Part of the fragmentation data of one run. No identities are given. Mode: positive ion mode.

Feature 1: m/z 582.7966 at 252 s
582.795   10000 | 575.803   6826 | 572.333   4138 | 565.786   4138 | 552.792   4138
497.275   4551 | 492.827   4070 | 485.410   4138 | 483.877   3999 | 482.849   3999
478.681   4690 | 476.346   4966 | 459.830   4551 | 390.920   4207

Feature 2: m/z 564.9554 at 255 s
546.000   5259 | 529.025   5776 | 522.472   5605 | 498.498   10000 | 492.937   5688
480.974   5347 | 478.860   5259 | 476.502   6206 | 466.828   5430 | 447.857   5347
429.954   6035 | 404.809   5347 | 394.145   8623 | 388.892   9053

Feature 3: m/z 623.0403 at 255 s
623.037   10000 | 540.739   2206 | 540.013   6372 | 498.289   2420 | 477.996   2491
475.993   3273 | 421.928   2206 | 419.508   2420 | 341.230   2278 | 322.842   2954
260.205   2313 | 259.099   2775 | 235.107   2883 | 207.112   4484

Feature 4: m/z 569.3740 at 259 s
555.394   1893 | 470.264   1445 | 456.325   2201 | 455.313   998 | 440.331   1390
398.768   1073 | 389.766   1493 | 342.204   1194 | 328.230   989 | 242.149   1940
229.157   10000 | 229.122   3591 | 201.124   2146 | 129.103   1306

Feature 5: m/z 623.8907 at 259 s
622.133   656 | 622.037   10000 | 524.763   627 | 494.990   646 | 469.836   749
456.249   599 | 390.365   674 | 388.880   618 | 301.163   805 | 227.141   703
215.142   1245 | 187.147   2642 | 185.092   580 | 132.102   571

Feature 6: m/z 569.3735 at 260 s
555.372   3142 | 545.967   3225 | 484.315   2939 | 458.814   2939 | 416.119   2776
355.253   3020 | 342.210   4695 | 341.224   2734 | 243.149   2734 | 230.162   4246
229.158   10000 | 216.153   2898 | 201.123   5186 | 101.066   2817

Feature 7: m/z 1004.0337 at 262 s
944.011   8989 | 906.846   3315 | 858.159   4607 | 820.790   3540 | 813.956   4382
598.308   3203 | 538.617   6348 | 204.087   8145 | 186.076   10000 | 169.146   3652
150.059   3147 | 144.064   3428 | 126.054   6182 | 120.087   3540

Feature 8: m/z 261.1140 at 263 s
254.961   8208 | 242.916   3481 | 237.949   4827 | 236.948   10000 | 232.967   4329
224.113   3235 | 218.940   4329 | 200.928   8110 | 198.908   3083 | 172.967   3035
158.974   3533 | 154.905   3633 | 145.071   3384 | 133.979   2986

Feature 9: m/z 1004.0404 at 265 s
943.997   10000 | 904.744   1428 | 853.937   2830 | 794.609   1887 | 731.941   1591
509.997   1591 | 472.774   1591 | 366.144   1375 | 319.137   1698 | 256.131   1401
204.085   2479 | 186.079   1564 | 168.071   3020 | 138.053   1591

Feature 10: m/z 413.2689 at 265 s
383.183   4829 | 381.370   5034 | 373.833   5103 | 370.884   10000 | 368.889   9458
355.906   4761 | 332.203   5576 | 316.856   6870 | 313.354   4966 | 301.145   5508
299.928   5103 | 294.909   6055 | 284.843   4829 | 276.891   7212

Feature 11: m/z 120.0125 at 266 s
117.944   3621 | 116.932   3794 | 106.066   10000 | 97.991   4915

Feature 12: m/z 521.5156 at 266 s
507.515   8613 | 498.496   10000 | 482.512   7920 | 480.486   6338 | 460.854   6929
444.859   6436 | 432.334   6436 | 423.401   6040 | 422.996   7822 | 415.876   6831
414.477   7031 | 383.125   5942 | 202.127   6831 | 133.987   6733

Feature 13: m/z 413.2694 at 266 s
370.885   10000 | 368.886   3206 | 356.868   2949 | 352.880   4102 | 336.867   3462
335.857   2693 | 334.869   4487 | 316.853   6367 | 315.864   4402 | 310.928   2820
306.334   2905 | 290.900   2693 | 277.107   3376 | 256.884   2991

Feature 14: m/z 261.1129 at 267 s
250.868   2169 | 236.951   10000 | 218.938   8643 | 200.928   7524 | 193.954   2305
192.950   2440 | 191.920   2847 | 182.917   2000 | 176.899   2135 | 160.990   2135
142.967   2169 | 126.974   2576 | 115.970   2000 | 97.959   2542

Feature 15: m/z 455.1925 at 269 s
455.193   10000 | 440.788   2852 | 420.360   2852 | 396.876   2942 | 362.799   3484
360.879   3123 | 355.748   2942 | 350.889   3032 | 348.864   4209 | 347.924   2805
318.871   2896 | 304.338   3123 | 201.909   2986 | 152.047   2761

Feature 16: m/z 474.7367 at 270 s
474.734   10000 | 450.871   2119 | 424.483   2517 | 419.891   1887 | 418.867   2053
416.667   2815 | 390.869   2649 | 370.872   1953 | 361.799   2119 | 360.671   2152
355.227   2086 | 347.675   2185 | 346.660   2351 | 132.008   2185

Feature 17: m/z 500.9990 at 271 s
454.782   4409 | 446.821   5747 | 442.876   6064 | 442.495   4724 | 440.249   4961
422.476   4172 | 417.833   10000 | 391.857   4172 | 387.344   5591 | 370.895   5273
357.218   4331 | 354.395   4487 | 348.879   4802 | 129.102   4094

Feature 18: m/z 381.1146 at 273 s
356.870   2722 | 341.877   2903 | 337.897   3035 | 331.222   2903 | 318.915   2722
313.216   2903 | 299.914   3081 | 295.196   5400 | 275.846   2722 | 262.180   3169
247.886   2678 | 217.064   2678 | 160.044   10000 | 158.986   2991

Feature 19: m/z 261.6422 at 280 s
254.966   2433 | 244.937   3000 | 238.947   2433 | 236.948   10000 | 218.940   5498
200.925   3701 | 200.007   2433 | 180.919   2400 | 154.959   3333 | 143.999   2367
134.979   2433 | 124.977   2534 | 101.947   2634 | 97.989   2333

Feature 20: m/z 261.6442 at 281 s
254.962   6260 | 238.943   2739 | 237.068   2739 | 236.949   10000 | 218.939   7349
202.925   3826 | 200.928   5654 | 197.091   2827 | 194.957   3479 | 192.088   3174
174.972   2739 | 142.984   2783 | 133.979   5220 | 109.107   2869

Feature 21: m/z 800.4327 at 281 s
704.346   1109 | 683.371   637 | 682.359   1564 | 677.357   909 | 654.382   654
557.828   646 | 488.250   791 | 487.246   1255 | 486.244   1155 | 458.246   1390
342.241   1136 | 230.158   1418 | 229.159   10000 | 197.141   691

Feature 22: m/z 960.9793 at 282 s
873.813   3086 | 689.778   3831 | 662.364   3457 | 570.773   3032 | 452.218   3298
366.142   6597 | 274.096   7871 | 217.146   3352 | 215.142   3457 | 204.083   3298
169.071   3137 | 168.066   5215 | 138.056   10000 | 126.056   3777

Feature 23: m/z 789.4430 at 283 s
668.362   909 | 654.358   729 | 651.362   752 | 586.320   707 | 546.823   775
487.239   1055 | 486.238   2133 | 458.240   1033 | 374.163   819 | 373.155   2334
329.137   741 | 230.162   2964 | 229.158   10000 | 167.043   729

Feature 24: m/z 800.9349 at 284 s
780.401   2500 | 721.726   2063 | 680.708   2581 | 677.349   2380 | 644.018   2581
557.810   1984 | 376.199   2142 | 373.154   4485 | 342.244   2817 | 244.128   2063
231.163   2460 | 230.165   3889 | 229.157   10000 | 204.081   2856

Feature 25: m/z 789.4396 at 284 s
700.682   1564 | 675.851   1510 | 666.375   2184 | 650.374   1455 | 613.361   1482
605.544   1671 | 527.772   1832 | 486.327   1591 | 486.252   1591 | 458.256   1805
456.269   1428 | 374.168   1617 | 336.720   2102 | 229.158   10000

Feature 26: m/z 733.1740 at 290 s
683.744   6797 | 677.114   10000 | 644.007   7690 | 627.703   9229 | 619.290   7178
616.771   7051 | 604.061   7563 | 594.347   7437 | 576.096   7563 | 560.280   7563
371.228   6665 | 235.147   8462 | 120.082   6538 | 113.108   6665

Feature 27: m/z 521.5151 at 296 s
507.497   5020 | 498.574   2781 | 498.499   5752 | 489.497   2856 | 480.988   2664
480.489   10000 | 455.835   2664 | 451.510   2896 | 424.471   2781 | 415.158   2664
407.501   2974 | 395.488   2856 | 366.878   3013 | 306.153   2817

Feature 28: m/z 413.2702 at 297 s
372.873   4619 | 371.892   3491 | 370.885   10000 | 353.880   2363 | 350.911   2437
341.907   2510 | 334.863   2291 | 332.872   2437 | 330.885   2255 | 318.855   2218
310.917   2255 | 309.911   2473 | 269.883   2617 | 258.875   2255

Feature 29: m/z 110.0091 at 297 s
51.420   10000

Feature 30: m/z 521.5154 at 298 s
508.001   2473 | 507.502   10000 | 498.988   3782 | 498.574   2546 | 498.502   3892
482.822   2510 | 451.994   2546 | 451.505   3745 | 451.461   2546 | 442.491   3999
428.870   2910 | 424.484   4763 | 415.880   2944 | 370.818   2510

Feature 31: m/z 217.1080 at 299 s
214.923   5444 | 211.954   4910 | 200.949   5713 | 199.994   10000 | 197.055   5181
183.024   5356 | 173.004   5088 | 166.943   5713 | 159.949   4822 | 143.949   5625
137.024   5894 | 133.980   6250 | 132.088   5356 | 124.073   5713

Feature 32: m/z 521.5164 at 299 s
507.533   8315 | 507.525   7080 | 480.487   7642 | 461.025   7080 | 452.485   7080
452.006   7754 | 451.496   10000 | 433.498   8428 | 424.481   7080 | 423.422   7754
422.787   7305 | 421.328   7305 | 312.112   8203 | 213.054   8652

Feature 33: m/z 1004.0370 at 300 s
945.000   5674 | 943.998   10000 | 909.095   2522 | 888.256   2659 | 883.523   2117
853.687   2703 | 488.784   1937 | 439.239   2072 | 316.193   2252 | 303.138   2343
292.108   2612 | 238.080   2162 | 219.074   1982 | 150.066   2207

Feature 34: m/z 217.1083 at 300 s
215.144   4121 | 202.945   4258 | 200.951   6484 | 183.967   4663 | 176.035   4595
158.009   4121 | 155.071   4460 | 152.952   4460 | 140.914   4258 | 134.945   10000
125.938   4663 | 124.957   4121 | 122.951   4797 | 106.054   4866

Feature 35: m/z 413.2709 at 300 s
379.418   2883 | 370.890   5952 | 352.880   3953 | 350.876   3210 | 345.867   3210
334.862   5303 | 328.380   3115 | 327.882   2883 | 325.835   2837 | 320.891   3442
316.856   10000 | 292.917   3210 | 253.951   2883 | 189.014   2930

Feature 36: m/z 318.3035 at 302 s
318.305   8521 | 305.934   6294 | 299.890   6572 | 278.901   5649 | 277.906   6206
275.285   5464 | 274.274   7686 | 270.924   5093 | 262.922   5371 | 260.925   7222
242.253   5464 | 180.955   5000 | 150.115   10000 | 140.914   5000

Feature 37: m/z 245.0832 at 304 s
240.926   7144 | 224.948   5269 | 213.923   4822 | 209.052   5269 | 203.912   5806
185.908   10000 | 176.899   5625 | 174.893   5000 | 144.002   6069 | 126.999   4644
120.078   5000 | 118.934   4731 | 117.003   5269 | 101.953   4731

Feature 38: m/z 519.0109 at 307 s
514.506   4590 | 508.018   5410 | 507.494   5889 | 498.500   10000 | 480.492   4658
451.494   8491 | 448.531   4727 | 442.997   4795 | 442.654   5068 | 442.487   5957
422.947   4385 | 415.997   5068 | 414.485   4521 | 379.871   4863

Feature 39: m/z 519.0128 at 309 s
507.503   7134 | 480.538   4961 | 480.481   5737 | 457.090   4807 | 452.853   5425
452.510   4961 | 451.496   5659 | 442.496   10000 | 425.480   5581 | 409.174   6201
401.166   5273 | 395.486   4883 | 367.167   5737 | 147.121   4961

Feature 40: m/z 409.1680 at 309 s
409.169   10000 | 370.883   938 | 368.891   478 | 364.875   498 | 350.890   524
335.410   439 | 334.860   498 | 316.849   511 | 310.921   718 | 290.114   427
289.108   704 | 282.861   427 | 215.039   427 | 163.965   433

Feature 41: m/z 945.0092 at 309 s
945.007   10000 | 922.036   5816 | 862.192   5232 | 804.620   5114 | 788.271   6978
742.332   7557 | 714.675   5697 | 676.131   4882 | 599.394   5930 | 441.377   5816
261.160   6978 | 244.137   6395 | 221.179   7325 | 136.084   7557

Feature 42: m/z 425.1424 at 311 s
368.864   5361 | 361.897   5635 | 355.869   5820 | 351.087   6001 | 348.344   7002
331.222   10000 | 320.002   6455 | 313.196   5635 | 288.901   5728 | 285.862   6455
279.894   5820 | 260.922   6816 | 194.937   5547 | 105.034   6182

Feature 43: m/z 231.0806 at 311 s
212.925   6016 | 197.972   5591 | 187.979   5337 | 182.935   5679 | 170.957   5425
164.925   5762 | 159.999   5762 | 150.935   6777 | 149.039   6016 | 146.990   5337
142.043   5508 | 128.988   6440 | 125.028   5425 | 121.069   10000

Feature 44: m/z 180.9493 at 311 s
176.983   8374 | 160.939   4614 | 150.952   5728 | 146.976   4443 | 140.963   4358
136.942   4871 | 134.944   8462 | 122.950   9058 | 121.029   4871 | 116.933   10000
112.924   4443 | 107.051   5044 | 103.057   4358 | 101.951   4529

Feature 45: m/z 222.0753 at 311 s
201.951   3879 | 199.998   5083 | 183.916   3496 | 176.143   3389 | 161.099   7925
158.972   4426 | 155.984   3662 | 152.955   10000 | 149.988   3826 | 140.961   3936
135.943   4043 | 132.961   3662 | 116.931   4153 | 107.049   4043

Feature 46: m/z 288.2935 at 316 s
288.292   9575 | 270.285   2242 | 240.941   2135 | 226.917   2419 | 224.938   3452
216.955   2278 | 214.867   2527 | 212.920   2349 | 186.945   2883 | 183.913   3096
147.121   2170 | 129.109   2384 | 116.965   2491 | 106.087   10000

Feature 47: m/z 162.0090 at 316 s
156.972   2644 | 148.110   2307 | 142.990   4136 | 138.957   2981 | 135.105   2549
134.944   2886 | 134.095   2404 | 133.981   10000 | 132.022   2644 | 127.943   2163
124.976   5864 | 117.059   2549 | 115.968   3269 | 106.965   3269

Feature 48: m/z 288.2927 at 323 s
288.290   10000 | 260.918   3408 | 244.903   3523 | 237.114   3296 | 235.957   3296
228.927   3523 | 221.869   3806 | 206.891   3750 | 200.932   6138 | 194.959   3408
135.046   4375 | 128.987   3806 | 106.086   8979 | 102.092   4546

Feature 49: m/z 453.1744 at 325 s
447.836   6240 | 414.859   7034 | 388.889   10000 | 370.886   6141 | 359.258   8815
354.859   6538 | 352.877   9807 | 342.872   6836 | 341.855   5843 | 334.866   5943
325.862   6637 | 323.221   7822 | 320.935   7128 | 303.346   6439

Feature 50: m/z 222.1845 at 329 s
199.926   3601 | 191.947   4067 | 176.138   3667 | 168.970   3401 | 164.934   4399
161.953   3401 | 158.972   8867 | 152.953   4399 | 140.961   3733 | 138.967   3467
134.943   10000 | 122.950   4268 | 119.965   3733 | 98.996   4199

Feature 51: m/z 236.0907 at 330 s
234.223   10000 | 232.970   6523 | 223.952   7651 | 213.932   7129 | 192.961   5303
174.975   5654 | 164.976   5303 | 152.934   5654 | 150.100   5132 | 135.079   5220
134.946   5654 | 124.991   6001 | 117.998   5391 | 107.086   8955

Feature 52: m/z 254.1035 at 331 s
240.102   2314 | 236.987   4915 | 235.943   3257 | 234.946   3142 | 231.939   2400
230.972   3799 | 218.978   2200 | 212.969   3943 | 154.941   2600 | 152.957   2971
147.117   10000 | 136.931   2856 | 135.083   2600 | 118.920   3115

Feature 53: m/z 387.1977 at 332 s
370.886   518 | 334.900   430 | 331.133   3694 | 330.384   436 | 311.873   376
275.070   1182 | 269.922   370 | 260.910   381 | 257.937   387 | 231.081   1144
227.048   893 | 176.019   741 | 175.017   10000 | 147.119   588

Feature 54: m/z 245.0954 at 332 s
239.938   4575 | 209.196   4248 | 204.906   4182 | 185.907   4119 | 170.965   4509
169.054   4182 | 160.995   4053 | 156.044   4119 | 152.957   8364 | 143.949   4575
135.083   4968 | 124.993   7515 | 107.087   10000 | 98.977   4182

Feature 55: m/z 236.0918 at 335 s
212.923   4102 | 207.028   3911 | 201.951   4614 | 194.096   4167 | 191.890   3911
181.074   5259 | 179.933   4167 | 174.967   4231 | 173.940   3911 | 170.014   3782
155.917   5127 | 147.005   4744 | 135.081   10000 | 109.111   4167

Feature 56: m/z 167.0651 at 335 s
164.981   2966 | 146.957   3779 | 146.029   2632 | 134.945   2966 | 133.980   5454
129.048   3157 | 126.025   2488 | 126.007   4258 | 125.987   4690 | 124.993   2727
124.975   3110 | 121.028   10000 | 116.930   2583 | 95.056   3779

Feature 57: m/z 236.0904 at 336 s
202.934   2742 | 200.951   3147 | 200.929   3777 | 169.937   2520 | 169.084   3000
168.980   2666 | 164.931   2925 | 135.083   5112 | 134.940   2482 | 132.045   2742
123.042   2520 | 108.091   4038 | 107.087   10000 | 102.021   2482

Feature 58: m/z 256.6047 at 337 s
234.940   1963 | 176.023   2032 | 173.013   1963 | 169.055   3049 | 167.002   1709
155.003   2286 | 140.985   2402 | 136.085   2286 | 135.082   10000 | 124.994   2263
119.087   3833 | 110.978   2678 | 107.085   6582 | 105.072   2632

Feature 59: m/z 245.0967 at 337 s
239.929   1409 | 185.022   1719 | 181.072   1448 | 173.012   2181 | 152.003   1564
140.988   3127 | 135.083   10000 | 131.002   1719 | 129.039   1428 | 126.971   2028
119.085   2008 | 110.977   3069 | 107.086   4441 | 98.975   3108

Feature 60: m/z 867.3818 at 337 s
800.308   392 | 743.688   554 | 728.693   406 | 560.280   495 | 492.973   392
456.173   679 | 455.173   1256 | 454.175   2969 | 453.172   10000 | 338.204   421
304.998   406 | 174.081   399 | 168.104   428 | 158.969   414

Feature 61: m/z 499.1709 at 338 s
471.173   3035 | 453.192   2385 | 453.157   2656 | 438.201   3496 | 437.199   10000
365.098   2576 | 295.095   2439 | 292.080   2277 | 277.079   4958 | 259.072   2603
203.026   3931 | 185.011   3306 | 143.003   4363 | 124.991   2520

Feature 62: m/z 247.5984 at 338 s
235.086   2227 | 211.068   1769 | 185.014   2167 | 177.092   1989 | 150.042   2465
143.000   1989 | 141.039   2068 | 135.082   10000 | 128.988   2008 | 124.993   1769
119.087   2563 | 114.034   2465 | 107.087   4929 | 98.976   3916

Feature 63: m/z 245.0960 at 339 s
231.936   3423 | 230.930   5420 | 220.913   2932 | 217.055   5376 | 152.954   3511
143.998   4800 | 135.083   10000 | 128.094   3999 | 120.087   2844 | 117.006   3955
116.984   2932 | 114.037   3022 | 110.005   3110 | 107.086   6802

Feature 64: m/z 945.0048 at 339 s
944.992   5921 | 892.086   7763 | 812.640   6576 | 807.236   7763 | 807.044   7237
803.334   5921 | 802.048   7102 | 770.398   10000 | 757.389   6972 | 679.732   7627
438.210   6842 | 293.156   5525 | 282.146   7497 | 169.136   5921

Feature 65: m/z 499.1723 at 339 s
489.183   2844 | 471.174   3430 | 438.195   3005 | 437.197   10000 | 415.843   2712
337.101   2778 | 307.088   2712 | 289.077   3071 | 272.985   2581 | 251.061   4412
248.071   2646 | 229.059   3269 | 185.014   3071 | 124.994   3594

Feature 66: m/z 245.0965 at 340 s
230.944   3315 | 221.929   2200 | 203.913   1943 | 176.899   2629 | 165.009   1886
158.998   4114 | 149.044   1886 | 135.082   10000 | 134.029   2057 | 119.086   1943
114.034   2029 | 110.977   3000 | 107.087   7427 | 98.977   4172

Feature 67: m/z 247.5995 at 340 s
211.957   1844 | 191.037   2294 | 181.071   1797 | 143.003   2175 | 135.082   10000
124.991   3403 | 124.040   1844 | 114.035   2034 | 110.980   4634 | 108.091   1868
107.086   4800 | 105.071   2529 | 102.023   2009 | 91.060   1726

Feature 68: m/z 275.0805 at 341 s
216.924   1827 | 214.923   2693 | 191.037   1923 | 185.017   2284 | 177.915   1779
170.930   2380 | 169.052   2932 | 159.001   3005 | 152.952   2163 | 135.083   10000
134.944   4326 | 123.040   1923 | 108.093   2356 | 98.977   2861

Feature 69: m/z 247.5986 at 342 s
231.930   4600 | 200.954   5400 | 200.889   4534 | 181.930   4468 | 174.892   4468
161.056   5269 | 143.034   5332 | 142.048   4800 | 139.119   5132 | 135.080   10000
114.034   8735 | 111.022   4934 | 110.978   4800 | 107.088   8799

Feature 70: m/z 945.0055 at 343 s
945.012   10000 | 846.660   3862 | 812.696   2847 | 810.672   3039 | 798.164   3607
797.709   5189 | 779.528   3165 | 573.815   2658 | 537.223   3354 | 437.213   3988
407.155   2847 | 322.285   4114 | 280.057   3417 | 258.155   3544

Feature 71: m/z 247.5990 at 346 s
230.927   3633 | 201.949   3184 | 186.919   3142 | 182.940   5103 | 155.003   3713
140.989   3918 | 135.081   9429 | 128.986   6406 | 124.993   10000 | 112.991   3796
110.974   4856 | 107.086   8120 | 105.069   5508 | 98.976   3511

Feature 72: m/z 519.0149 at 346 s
517.175   10000 | 514.989   2024 | 498.497   4077 | 480.844   2141 | 480.491   1995
442.475   3284 | 437.194   4165 | 424.487   3489 | 382.090   2141 | 356.879   2200
319.084   1877 | 233.077   1995 | 169.055   2083 | 124.118   2434

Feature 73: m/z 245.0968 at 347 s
230.930   2389 | 209.941   1606 | 181.072   2305 | 169.053   4270 | 163.988   1459
158.996   2220 | 155.919   1438 | 150.046   1416 | 149.058   1416 | 140.985   4990
135.082   10000 | 125.025   1479 | 110.974   2325 | 107.087   8501

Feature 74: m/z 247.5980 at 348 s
155.004   2507 | 147.039   3306 | 140.988   2690 | 136.993   2142 | 136.087   2773
135.082   10000 | 133.042   1993 | 114.033   2260 | 110.976   3538 | 108.091   2458
107.087   8984 | 105.072   2607 | 98.977   3804 | 87.018   2642

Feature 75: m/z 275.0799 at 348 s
239.940   1896 | 209.058   2542 | 203.020   2399 | 194.939   2137 | 169.056   5083
156.050   2178 | 155.001   2117 | 143.009   1814 | 140.984   2097 | 135.082   10000
132.959   2137 | 110.977   3267 | 107.086   3386 | 98.974   1835

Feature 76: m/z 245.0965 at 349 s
209.048   1287 | 158.995   1469 | 147.041   2673 | 143.004   1716 | 140.986   4653
135.082   10000 | 134.032   2410 | 133.045   1716 | 124.992   2739 | 110.977   3118
107.088   8203 | 105.071   1287 | 98.975   2228 | 96.022   1749

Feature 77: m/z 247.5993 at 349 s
185.014   2637 | 169.053   1649 | 159.001   1262 | 155.005   1420 | 141.038   1604
140.987   4360 | 136.084   1539 | 135.082   10000 | 128.988   1383 | 124.992   2305
110.976   2922 | 108.091   2700 | 107.087   8506 | 105.070   1936

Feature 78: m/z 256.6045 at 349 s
236.948   3901 | 234.966   3049 | 234.943   4714 | 231.945   3008 | 216.936   4714
178.058   3901 | 169.053   4958 | 156.047   3252 | 140.987   5083 | 135.082   10000
132.031   2927 | 131.986   3210 | 128.987   3901 | 107.087   8169

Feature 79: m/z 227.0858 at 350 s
215.069   3899 | 211.094   3486 | 201.946   3440 | 200.934   3945 | 184.972   3440
180.053   3533 | 164.933   5962 | 158.999   5044 | 135.082   8945 | 126.976   3806
123.038   3303 | 107.087   10000 | 105.070   3579 | 92.061   3899

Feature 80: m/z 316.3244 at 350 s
296.917   3333 | 269.912   2341 | 267.922   2739 | 265.140   2421 | 258.913   2380
249.905   4602 | 242.916   4167 | 203.022   2460 | 140.984   4563 | 119.082   4485
112.989   2421 | 106.087   10000 | 105.034   2898 | 102.092   2539

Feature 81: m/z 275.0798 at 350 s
251.064   2690 | 239.945   2167 | 225.021   2194 | 198.962   3210 | 178.058   3159
172.069   2637 | 169.053   4648 | 160.046   2089 | 159.000   3159 | 140.987   2507
135.083   10000 | 134.944   3760 | 110.976   3630 | 107.087   8042

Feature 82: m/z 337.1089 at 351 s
306.362   6240 | 294.920   10000 | 276.895   9268 | 274.895   5869 | 267.908   6606
259.875   5137 | 257.899   5322 | 250.865   6055 | 169.980   5415 | 162.012   5781
140.994   6421 | 135.079   5322 | 131.967   6328 | 116.958   5137

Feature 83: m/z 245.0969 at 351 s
209.051   3276 | 169.054   2673 | 156.041   2500 | 144.045   1589 | 140.987   3508
135.082   10000 | 135.064   1531 | 124.993   1899 | 112.992   2229 | 110.979   1899
107.088   8506 | 105.072   1666 | 98.977   2500 | 91.053   1531

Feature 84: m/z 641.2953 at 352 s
556.950   3198 | 549.787   3096 | 458.836   3298 | 437.188   5991 | 418.058   2893
391.121   3909 | 368.156   3298 | 367.150   10000 | 366.695   4619 | 301.113   3198
300.116   5635 | 233.077   8730 | 166.041   3096 | 119.086   4568

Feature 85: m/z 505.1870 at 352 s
502.296   2411 | 441.085   2372 | 438.197   8101 | 437.196   10000 | 406.858   2332
384.872   2688 | 378.194   3044 | 359.255   3003 | 310.115   3003 | 297.032   3162
296.926   2213 | 293.186   2095 | 265.079   2095 | 100.990   2490

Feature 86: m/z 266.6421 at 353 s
262.928   2267 | 209.058   1893 | 204.966   1947 | 185.015   3948 | 184.076   2534
178.058   3547 | 169.054   10000 | 160.046   2827 | 145.045   1920 | 135.083   7598
124.991   2639 | 123.038   2107 | 107.087   2321 | 105.070   3254

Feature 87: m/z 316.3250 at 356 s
316.324   10000 | 299.910   1237 | 299.304   1201 | 298.312   3369 | 275.912   1183
272.298   1183 | 270.888   1165 | 214.914   1129 | 212.938   1147 | 210.912   1309
138.035   1416 | 124.966   1147 | 106.088   2330 | 102.093   1971

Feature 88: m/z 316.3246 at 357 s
316.323   10000 | 299.307   2737 | 298.311   5283 | 278.902   3301 | 271.927   3208
258.920   3916 | 198.955   3020 | 175.919   2783 | 172.956   2830 | 169.055   3726
158.932   3066 | 126.099   2971 | 117.931   2737 | 106.087   4575

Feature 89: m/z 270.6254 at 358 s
251.060   3440 | 231.960   3123 | 224.972   3711 | 215.069   3123 | 210.966   4888
193.061   3123 | 173.934   4163 | 164.052   3303 | 156.046   3755 | 136.932   4751
136.086   3982 | 135.081   10000 | 134.042   3257 | 107.086   3257

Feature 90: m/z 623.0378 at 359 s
621.376   5910 | 591.106   6705 | 555.106   6590 | 545.823   5568 | 541.322   5795
529.043   5910 | 516.245   6021 | 478.917   7047 | 438.207   5568 | 437.439   6137
437.202   10000 | 366.215   6820 | 343.694   5568 | 147.955   6363

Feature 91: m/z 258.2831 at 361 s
256.302   10000 | 254.956   2452 | 238.996   1918 | 236.952   6919 | 234.941   5093
228.976   1949 | 218.939   4058 | 216.932   2422 | 200.928   2798 | 198.920   2201
170.960   2139 | 154.947   2233 | 151.927   2075 | 143.999   2013

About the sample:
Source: Homo sapiens
Acquired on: maXis
Study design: Longitudinal sputum samples from cystic fibrosis patients were profiled by untargeted LC-MS/MS to see how the sputum metabolome changes through pulmonary exacerbation, treatment and stable periods. The design also examines patient-to-patient variation, including one patient followed over several exacerbations.
Sample: method: Bruker maXis qTOF, positive mode, LC-MS/MS; material: sputum; extract: ethyl acetate then methanol; clinical group: cystic fibrosis
Project: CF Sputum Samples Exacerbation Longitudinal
